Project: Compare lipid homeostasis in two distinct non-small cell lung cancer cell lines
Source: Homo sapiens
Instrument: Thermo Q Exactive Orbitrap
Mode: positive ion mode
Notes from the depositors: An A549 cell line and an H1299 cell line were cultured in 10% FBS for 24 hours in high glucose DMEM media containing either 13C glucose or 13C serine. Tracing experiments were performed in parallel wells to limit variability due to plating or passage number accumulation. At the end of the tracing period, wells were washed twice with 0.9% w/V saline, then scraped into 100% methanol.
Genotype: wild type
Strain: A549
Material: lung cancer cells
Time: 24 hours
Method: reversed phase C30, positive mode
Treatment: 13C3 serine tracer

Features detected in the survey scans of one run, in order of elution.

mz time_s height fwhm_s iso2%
954.838 1399 2.3e5 7 -
1057.968 1399 2.3e5 9 -
985.835 1399 2.0e5 4 -
297.082 1400 1.8e5 6 -
1027.913 1401 3.5e5 71 -
912.767 1401 3.1e5 8 -
911.766 1401 2.9e5 7 -
999.873 1401 2.7e5 18 -
1007.864 1401 2.0e5 17 -
441.297 1401 1.8e5 11 -
956.805 1402 9.0e5 7 -
1021.837 1402 8.1e5 20 -
1031.943 1402 5.7e5 33 -
884.746 1402 5.0e5 4 -
930.790 1402 4.9e5 8 -
739.573 1402 4.9e5 6 -
958.809 1402 4.2e5 7 43
723.709 1402 3.4e5 37 -
815.780 1402 3.3e5 18 -
1026.955 1402 3.2e5 33 -
966.916 1402 3.1e5 21 -
1010.849 1402 2.4e5 7 -
1050.793 1402 2.4e5 27 -
773.692 1402 2.3e5 8 -
724.730 1402 2.1e5 6 -
886.787 1402 2.0e5 4 -
684.542 1402 1.9e5 34 -
548.427 1405 2.3e5 7 -
710.516 1405 1.9e5 5 -
711.688 1405 1.7e5 11 -
857.830 1407 8.7e5 5 -
1004.863 1407 3.8e5 9 -
936.803 1407 3.4e5 8 -
1050.865 1407 3.1e5 9 -
404.352 1407 1.9e5 15 -
987.888 1409 3.8e5 15 -
964.832 1409 3.0e5 4 -
912.801 1409 2.9e5 9 -
887.790 1409 1.8e5 5 -
577.518 1409 1.8e5 7 -
1072.868 1410 7.8e5 8 74
668.663 1410 7.1e5 5 -
974.763 1410 7.0e5 6 -
853.726 1410 6.3e5 11 -
972.756 1410 6.1e5 6 -
630.619 1410 4.7e5 6 -
372.058 1410 4.1e5 19 -
646.633 1410 3.7e5 18 -
808.637 1410 3.5e5 7 -
417.377 1410 3.4e5 40 -
938.817 1410 3.0e5 30 -
1000.784 1410 2.8e5 11 -
1008.962 1410 2.6e5 59 -
665.461 1410 2.5e5 7 -
551.241 1410 2.4e5 32 -
1049.791 1410 2.3e5 7 -
726.612 1410 2.2e5 10 -
677.690 1410 2.2e5 8 -
1064.839 1410 2.1e5 7 -
386.196 1410 2.1e5 32 -
356.228 1410 2.1e5 7 -
390.068 1410 2.0e5 24 -
751.632 1410 1.9e5 6 -
694.719 1410 1.8e5 6 -
879.742 1411 3.0e5 12 -
519.405 1411 2.4e5 20 -
962.737 1411 2.3e5 12 -
955.772 1411 2.2e5 6 -
549.487 1411 2.0e5 12 -
739.601 1412 6.7e5 6 -
801.694 1412 4.1e5 9 -
886.787 1412 2.6e5 5 -
551.503 1412 2.3e5 7 -
680.481 1412 2.2e5 30 -
743.720 1412 1.8e5 34 -
1048.860 1413 7.0e5 38 -
651.667 1413 1.8e5 21 -
829.717 1413 1.7e5 8 -
715.633 1413 2.1e5 32 -
523.472 1413 2.0e5 8 -
1023.774 1413 2.0e5 15 -
799.745 1415 3.9e5 9 -
1076.879 1415 2.7e5 10 -
1047.855 1416 8.8e5 4 -
647.644 1416 8.1e5 22 -
1014.946 1416 7.0e5 4 -
1001.792 1416 6.5e5 8 33
756.698 1416 4.3e5 4 -
902.656 1416 3.3e5 16 77
1098.882 1416 2.9e5 11 -
789.724 1416 2.6e5 13 -
1246.163 1416 2.5e5 9 -
1008.835 1416 2.5e5 5 -
1025.782 1416 2.1e5 6 -
860.687 1416 2.0e5 7 -
609.593 1416 1.9e5 18 -
651.640 1416 1.8e5 3 -
847.655 1416 1.8e5 7 -
461.290 1417 2.4e5 7 -
710.519 1418 2.0e5 7 -
